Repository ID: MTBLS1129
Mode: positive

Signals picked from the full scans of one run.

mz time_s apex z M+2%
106.948 20 9.8e3 - -
371.032 20 9.8e3 - -
606.949 20 7.1e3 - -
587.903 20 6.3e3 - -
750.793 20 5.9e3 - -
571.929 20 4.4e3 - -
392.950 20 3.9e3 - -
402.982 20 1.7e4 - -
197.100 20 8.4e3 - -
319.019 20 7.8e3 - -
179.090 20 5.8e3 - -
213.074 21 2.5e4 - -
203.932 21 1.3e4 - -
198.877 21 5.2e3 - -
280.095 21 1.4e4 - -
180.903 21 1.4e4 - -
217.937 21 7.9e3 - -
164.932 21 4.5e3 - -
137.069 21 2.5e4 - -
185.959 21 2.3e4 - -
162.955 21 2.1e4 - -
364.910 21 2.1e4 - -
353.053 21 2.1e4 - -
189.134 21 2.0e4 - -
169.985 21 2.0e4 - -
385.002 21 1.6e4 - -
479.958 21 1.2e4 - -
305.919 21 9.7e3 - -
341.988 21 8.1e3 - -
157.107 21 6.7e3 - -
326.014 21 6.3e3 - -
334.955 21 4.7e3 - -
588.861 21 4.5e3 - -
647.858 21 4.2e3 - -
457.828 21 4.0e3 - -
151.047 21 3.7e3 - -
124.999 22 1.9e4 - -
331.071 22 8.2e3 - -
414.005 22 8.0e3 - -
467.969 22 6.4e3 - -
347.035 22 6.1e3 - -
86.094 22 5.9e3 - -
402.967 22 4.9e3 - -
320.976 22 4.6e3 - -
446.903 22 4.4e3 - -
389.126 22 4.3e3 - -
126.019 22 2.5e4 - -
511.100 22 2.4e4 - -
527.075 22 2.2e4 1 -
241.032 22 2.0e4 - -
113.069 22 1.5e4 - -
276.157 22 1.3e4 - -
283.020 22 1.2e4 - -
298.996 22 8.8e3 - -
335.074 22 5.8e3 - -
549.055 22 5.4e3 - -
103.038 22 4.3e3 - -
319.996 22 4.0e3 - -
219.047 22 2.6e4 - -
283.985 22 7.5e3 - -
381.965 22 7.3e3 - -
80.972 22 6.3e3 - -
419.862 22 4.7e3 - -
312.027 22 4.5e3 - -
730.247 22 2.6e4 1 9
746.219 22 2.3e4 1 13
114.065 22 2.2e4 - -
129.064 22 1.4e4 - -
747.220 22 6.0e3 1 -
414.814 22 4.0e3 - -
132.345 23 2.3e4 - -
171.148 23 2.2e4 - -
292.104 23 1.9e4 - -
465.054 23 1.6e4 - -
449.080 23 1.0e4 - -
158.127 23 8.7e3 - -
386.027 23 7.2e3 - -
354.078 23 5.7e3 - -
264.118 23 1.6e4 - -
584.163 23 1.5e4 1 11
138.054 23 1.3e4 - -
568.191 23 1.1e4 1 -
326.957 23 8.5e3 - -
369.251 23 7.4e3 1 -
70.063 23 6.2e3 - -
213.000 23 5.8e3 - -
298.053 23 5.7e3 - -
251.996 23 5.5e3 - -
446.040 23 4.8e3 - -
422.106 23 3.8e3 - -
483.998 23 3.5e3 - -
403.087 23 2.1e4 1 -
260.053 23 1.3e4 - -
517.265 23 1.0e4 - -
415.049 23 9.1e3 1 -
631.691 23 8.1e3 2 -
177.006 23 6.7e3 - -
409.015 23 6.3e3 - -
803.301 23 5.6e3 - -
246.093 23 5.5e3 - -
